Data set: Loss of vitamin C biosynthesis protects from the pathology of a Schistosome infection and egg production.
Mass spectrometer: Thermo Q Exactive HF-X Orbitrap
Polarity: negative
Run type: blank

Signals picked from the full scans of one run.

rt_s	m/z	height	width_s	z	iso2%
67	283.264	9.7e8	8	1	-
67	281.249	3.5e7	7	1	24
67	374.245	1.0e7	5	-	-
67	165.019	8.1e6	12	1	-
67	128.035	8.0e6	10	-	-
67	253.218	7.6e6	8	1	21
67	435.958	5.5e6	7	-	-
67	116.928	3.9e6	7	-	-
67	195.139	3.1e6	7	-	-
67	70.817	2.7e6	8	-	-
67	473.282	2.1e6	7	-	-
67	540.507	2.0e6	6	-	-
67	312.099	1.9e6	8	-	-
67	300.939	1.7e6	5	-	-
67	114.936	1.6e6	8	-	-
67	298.047	1.5e6	6	-	-
67	313.096	1.5e6	6	-	-
67	299.044	1.4e6	6	-	-
68	255.233	1.4e9	8	1	1
68	135.945	3.2e7	3	-	-
68	223.028	2.9e7	8	1	10
68	239.060	2.8e7	9	1	8
68	241.217	1.5e7	7	1	-
68	269.249	1.0e7	8	1	-
68	297.244	8.2e6	8	1	-
68	236.096	7.1e6	6	-	-
68	249.153	6.3e6	7	-	-
68	279.233	6.2e6	7	1	-
68	273.127	4.0e6	6	-	-
68	240.059	3.7e6	8	-	-
68	417.211	3.5e6	11	1	-
68	183.013	3.4e6	8	-	-
68	303.233	3.3e6	7	-	-
68	511.473	3.1e6	6	-	-
68	373.045	2.6e6	7	-	-
68	206.163	2.3e6	12	-	-
68	279.164	2.0e6	7	-	-
68	277.145	2.0e6	6	-	-
68	309.153	2.0e6	7	-	-
68	218.986	1.8e6	7	-	-
68	321.211	1.8e6	8	-	-
68	327.233	1.7e6	7	-	-
68	489.277	1.6e6	7	1	-
68	337.185	1.6e6	7	-	-
68	307.159	1.6e6	7	-	-
68	335.190	1.4e6	6	-	-
69	325.184	1.5e8	7	1	4
69	339.200	1.4e8	7	1	4
69	311.169	1.3e8	7	1	5
69	297.153	3.7e7	7	1	5
69	227.202	3.2e7	9	1	-
69	265.148	2.0e7	7	1	-
69	211.134	9.3e6	12	1	-
69	269.212	7.1e6	9	1	-
69	283.354	6.3e6	7	1	-
69	283.272	4.7e6	7	1	-
69	332.174	4.2e6	11	2	-
69	207.139	3.2e6	8	-	-
69	447.134	2.4e6	7	-	-
69	283.276	2.1e6	7	-	-
69	295.228	1.9e6	7	-	-
69	225.420	1.8e6	3	-	-
69	139.938	1.8e6	11	-	-
69	96.960	1.6e6	12	-	-
69	317.251	1.5e6	9	-	-
69	127.113	1.4e6	3	-	-
70	293.176	9.4e7	6	1	2
70	236.105	3.7e7	6	1	-
70	135.945	3.5e7	9	1	37
70	94.981	2.7e7	11	-	-
70	221.155	1.6e7	7	1	-
70	213.186	8.2e6	8	1	-
70	297.148	6.4e6	6	-	-
70	299.259	5.5e6	10	1	-
70	299.027	5.4e6	11	-	-
70	224.028	3.9e6	8	-	-
70	255.243	3.5e6	8	-	-
70	225.186	3.5e6	8	-	-
70	309.171	2.4e6	7	-	-
70	255.208	2.1e6	9	-	-
70	239.096	2.1e6	5	-	-
70	323.169	2.1e6	8	-	-
70	255.256	2.0e6	7	-	-
70	196.984	1.9e6	8	-	-
70	315.172	1.8e6	6	-	-
70	163.062	1.8e6	8	-	-
70	255.197	1.8e6	9	-	-
70	421.227	1.7e6	8	-	-
70	233.155	1.4e6	9	-	-
71	199.170	6.0e7	7	1	1
71	205.160	1.3e7	12	-	-
71	220.147	1.2e7	7	1	-
71	255.307	8.0e6	8	-	-
71	255.155	7.1e6	7	-	-
71	149.009	6.4e6	9	-	-
71	283.351	5.5e6	8	-	-
71	283.174	5.1e6	11	-	-
71	197.155	4.1e6	8	1	-
71	235.134	2.0e6	9	-	-
71	283.192	1.6e6	8	-	-
